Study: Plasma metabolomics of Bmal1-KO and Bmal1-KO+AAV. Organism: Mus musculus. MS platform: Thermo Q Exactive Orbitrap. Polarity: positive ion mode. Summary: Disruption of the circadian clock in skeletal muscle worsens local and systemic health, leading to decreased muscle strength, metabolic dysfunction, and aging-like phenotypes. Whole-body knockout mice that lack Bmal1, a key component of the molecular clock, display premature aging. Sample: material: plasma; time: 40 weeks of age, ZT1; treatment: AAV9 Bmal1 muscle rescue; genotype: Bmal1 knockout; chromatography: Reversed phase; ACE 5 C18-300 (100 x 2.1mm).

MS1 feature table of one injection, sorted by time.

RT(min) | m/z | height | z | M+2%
9.40 | 316.138 | 5.4e5 | 1 | -
9.40 | 210.059 | 1.6e5 | 2 | -
9.40 | 263.091 | 1.2e5 | 1 | -
9.40 | 195.065 | 1.2e5 | 1 | -
9.41 | 321.094 | 1.1e5 | 1 | -
9.41 | 198.552 | 9.9e4 | 2 | -
9.42 | 265.081 | 1.5e5 | 1 | -
9.43 | 171.101 | 6.5e5 | 1 | -
9.43 | 125.096 | 3.9e5 | 1 | -
9.43 | 155.059 | 1.0e5 | - | -
9.44 | 189.112 | 5.4e5 | 1 | -
9.44 | 163.544 | 1.4e5 | 2 | -
9.44 | 188.070 | 1.3e5 | 1 | -
9.44 | 160.075 | 1.2e5 | 1 | -
9.44 | 130.065 | 2.0e5 | - | -
9.44 | 146.060 | 1.2e5 | - | -
9.44 | 152.036 | 1.0e5 | - | -
9.45 | 277.117 | 1.9e5 | 1 | -
9.45 | 293.076 | 1.1e5 | 1 | -
9.46 | 557.791 | 3.6e5 | 2 | -
9.47 | 81.521 | 2.2e5 | - | -
9.49 | 188.128 | 1.1e5 | - | -
9.50 | 148.075 | 2.6e5 | 1 | -
9.51 | 109.101 | 2.9e5 | 1 | -
9.51 | 195.099 | 1.1e5 | - | -
9.51 | 173.117 | 1.9e5 | 1 | -
9.52 | 220.136 | 2.4e5 | 1 | -
9.52 | 239.161 | 1.5e5 | 1 | -
9.53 | 660.021 | 3.3e5 | 3 | -
9.54 | 620.323 | 2.5e5 | 2 | -
9.54 | 578.320 | 1.9e5 | 3 | -
9.54 | 247.000 | 1.6e5 | 1 | -
9.55 | 243.101 | 3.3e5 | 1 | -
9.55 | 183.079 | 1.2e5 | - | -
9.55 | 323.036 | 1.1e5 | - | -
9.55 | 179.104 | 9.9e4 | - | -
9.56 | 436.159 | 5.3e5 | 1 | 4
9.56 | 441.114 | 1.3e5 | 1 | -
9.56 | 383.111 | 1.2e5 | 1 | -
9.57 | 479.752 | 9.7e5 | 2 | -
9.57 | 958.498 | 1.7e5 | 1 | 19
9.58 | 544.638 | 2.1e5 | 3 | -
9.58 | 228.062 | 2.0e5 | 1 | -
9.58 | 103.054 | 9.9e4 | - | -
9.58 | 81.521 | 2.8e5 | - | -
9.59 | 188.128 | 2.6e5 | 1 | -
9.61 | 625.335 | 2.3e5 | 2 | -
9.61 | 422.547 | 1.6e5 | 3 | -
9.61 | 317.162 | 1.3e5 | 2 | -
9.63 | 239.138 | 1.7e5 | 1 | -
9.67 | 391.690 | 2.5e5 | 2 | -
9.67 | 782.374 | 1.4e5 | 1 | 14
9.68 | 81.521 | 2.9e5 | - | -
9.71 | 218.211 | 5.0e5 | 1 | -
9.74 | 141.091 | 5.5e5 | 1 | -
9.76 | 81.521 | 2.5e5 | - | -
9.87 | 161.096 | 1.1e5 | 1 | -
9.89 | 367.021 | 1.1e5 | 1 | -
9.89 | 178.035 | 1.2e5 | - | -
9.90 | 125.096 | 3.6e5 | 1 | -
9.90 | 143.106 | 3.5e5 | 1 | -
9.91 | 81.521 | 2.8e5 | - | -
9.94 | 118.065 | 1.2e5 | - | -
9.95 | 111.081 | 3.0e5 | - | -
9.95 | 81.521 | 2.5e5 | - | -
9.95 | 202.143 | 1.3e5 | 1 | -
9.96 | 185.117 | 3.2e5 | 1 | -
9.96 | 167.106 | 2.2e5 | 1 | -
9.96 | 286.200 | 1.4e5 | 1 | -
9.96 | 81.521 | 2.7e5 | - | -
9.96 | 207.099 | 1.0e5 | - | -
9.97 | 149.059 | 1.7e5 | 1 | -
9.97 | 233.078 | 3.6e5 | 1 | -
9.97 | 211.096 | 1.2e5 | 1 | -
9.98 | 135.080 | 2.4e5 | 1 | -
10.02 | 788.927 | 2.5e5 | 2 | -
10.02 | 526.287 | 1.8e5 | 3 | -
10.02 | 215.127 | 1.5e5 | 1 | -
10.04 | 536.294 | 5.2e5 | 2 | -
10.05 | 203.127 | 2.0e5 | - | -
10.06 | 130.065 | 2.9e5 | - | -
10.06 | 738.403 | 2.8e5 | 2 | -
10.06 | 435.127 | 1.1e5 | 1 | -
10.07 | 492.604 | 1.6e5 | 3 | -
10.07 | 153.127 | 2.8e5 | 1 | -
10.07 | 687.879 | 5.2e5 | 2 | -
10.10 | 175.169 | 1.2e5 | 1 | -
10.10 | 349.236 | 2.9e5 | 1 | -
10.10 | 231.076 | 2.4e5 | 1 | -
10.11 | 81.521 | 2.5e5 | - | -
10.14 | 530.828 | 1.2e5 | 2 | -
10.14 | 200.200 | 9.9e4 | 1 | -
10.16 | 293.076 | 1.9e5 | 1 | -
10.17 | 122.547 | 4.6e5 | - | -
10.17 | 81.521 | 2.6e5 | - | -
10.18 | 183.101 | 3.0e5 | 1 | -
10.18 | 143.064 | 2.3e5 | - | -
10.18 | 141.127 | 2.1e5 | - | -
10.18 | 201.111 | 1.1e5 | - | -
10.19 | 279.157 | 1.8e5 | 1 | -
10.19 | 199.132 | 2.1e5 | - | -
10.19 | 120.052 | 1.6e5 | - | -
10.20 | 153.026 | 7.1e5 | 2 | -
10.20 | 585.240 | 6.6e5 | 1 | 9
10.20 | 248.052 | 6.4e5 | 1 | -
10.20 | 327.191 | 2.8e5 | 1 | -
10.20 | 140.036 | 1.2e5 | - | -
10.20 | 150.522 | 9.9e4 | - | -
10.20 | 147.044 | 9.5e5 | 1 | 4
10.20 | 162.031 | 8.3e5 | 2 | -
10.20 | 162.054 | 4.0e5 | 1 | -
10.20 | 152.560 | 3.1e5 | 2 | -
10.20 | 107.049 | 2.5e5 | - | -
10.20 | 151.544 | 2.5e5 | - | -
10.20 | 223.049 | 2.4e5 | 2 | -
10.20 | 118.065 | 2.2e5 | - | -
10.20 | 629.204 | 1.8e5 | 1 | -
10.20 | 563.258 | 1.6e5 | 1 | -
10.20 | 201.055 | 1.2e5 | - | -
10.20 | 882.332 | 1.1e5 | 1 | -
10.20 | 601.206 | 1.1e5 | 1 | -
10.20 | 252.156 | 1.0e5 | - | -
10.20 | 197.117 | 1.0e5 | - | -
10.20 | 77.039 | 1.0e5 | - | -
10.20 | 607.222 | 8.7e5 | 1 | 7
10.20 | 81.521 | 3.3e5 | - | -
10.20 | 326.096 | 2.9e5 | 1 | -
10.20 | 121.065 | 2.5e5 | 1 | -
10.20 | 245.043 | 2.4e5 | 2 | -
10.20 | 91.054 | 2.3e5 | 1 | -
10.20 | 208.059 | 1.9e5 | - | -
10.20 | 164.069 | 1.8e5 | 2 | -
10.20 | 230.174 | 1.5e5 | - | -
10.20 | 212.164 | 1.4e5 | - | -
10.21 | 310.200 | 2.8e5 | 1 | -
10.22 | 81.521 | 3.0e5 | - | -
10.22 | 216.195 | 2.8e5 | 1 | -
10.23 | 155.106 | 6.3e5 | 1 | -
10.23 | 221.091 | 3.9e5 | - | -
10.23 | 238.177 | 1.5e5 | 1 | -
10.23 | 185.153 | 1.3e5 | 1 | -
10.23 | 265.081 | 6.1e5 | 1 | -
10.23 | 209.114 | 3.0e5 | - | -
10.23 | 169.122 | 3.0e5 | 1 | -
10.23 | 151.111 | 1.8e5 | 1 | -
10.24 | 203.081 | 3.0e5 | 1 | -
10.24 | 247.070 | 1.7e5 | - | -
10.24 | 213.148 | 1.3e5 | 1 | -
10.24 | 187.132 | 3.7e5 | 1 | -
10.24 | 123.117 | 1.7e5 | 1 | -
10.25 | 157.122 | 4.6e5 | 1 | -
10.25 | 202.143 | 6.6e5 | 1 | -
10.25 | 156.138 | 1.6e5 | 1 | -
10.25 | 160.133 | 1.1e5 | - | -
10.30 | 195.137 | 3.0e5 | 1 | -
10.30 | 135.117 | 1.3e5 | 1 | -
10.35 | 81.521 | 2.5e5 | - | -
10.40 | 213.146 | 2.2e5 | 1 | -
10.40 | 191.164 | 2.9e5 | 1 | -
10.43 | 171.137 | 6.7e5 | 1 | -
10.43 | 81.521 | 2.4e5 | - | -
10.43 | 193.120 | 1.5e5 | - | -
10.50 | 130.050 | 1.1e5 | - | -
10.53 | 81.521 | 2.3e5 | - | -
10.53 | 288.216 | 1.4e5 | - | -
10.53 | 143.997 | 1.2e5 | - | -
10.57 | 81.521 | 2.5e5 | - | -
10.57 | 193.120 | 1.1e5 | - | -
10.59 | 310.200 | 1.9e5 | 1 | -
10.60 | 122.547 | 5.3e5 | - | -
10.60 | 81.521 | 2.9e5 | - | -
10.62 | 217.143 | 2.7e5 | 1 | -
10.63 | 156.042 | 4.0e5 | - | -
10.63 | 199.132 | 1.7e5 | 1 | -
10.65 | 81.521 | 2.8e5 | - | -
10.67 | 224.127 | 1.5e5 | 1 | -
10.67 | 229.143 | 1.8e5 | 1 | -
10.68 | 81.521 | 2.6e5 | - | -
10.68 | 299.109 | 6.1e5 | 1 | 2
10.68 | 277.127 | 4.6e5 | 1 | -
10.68 | 203.091 | 1.6e5 | 1 | -
10.68 | 322.185 | 1.1e5 | 1 | -
10.69 | 123.080 | 2.6e5 | - | -
10.69 | 213.148 | 4.8e5 | 1 | -
10.69 | 248.167 | 1.4e5 | 1 | -
10.69 | 253.141 | 1.2e5 | 1 | -
10.69 | 231.158 | 1.2e5 | - | -
10.69 | 195.137 | 9.9e4 | 1 | -
10.70 | 267.192 | 1.2e5 | 1 | -
10.70 | 227.200 | 1.2e5 | 1 | -
10.71 | 155.106 | 5.4e5 | 1 | -
10.72 | 244.190 | 8.0e5 | 1 | 2
10.72 | 226.179 | 5.6e5 | 1 | -
10.73 | 266.172 | 2.2e5 | 1 | -
10.75 | 130.065 | 7.5e5 | 1 | -
10.75 | 172.075 | 1.4e5 | - | -
10.76 | 223.169 | 1.3e5 | 1 | -
10.78 | 111.020 | 5.8e5 | - | -
10.81 | 131.049 | 1.3e5 | 1 | -
10.81 | 81.521 | 2.8e5 | - | -
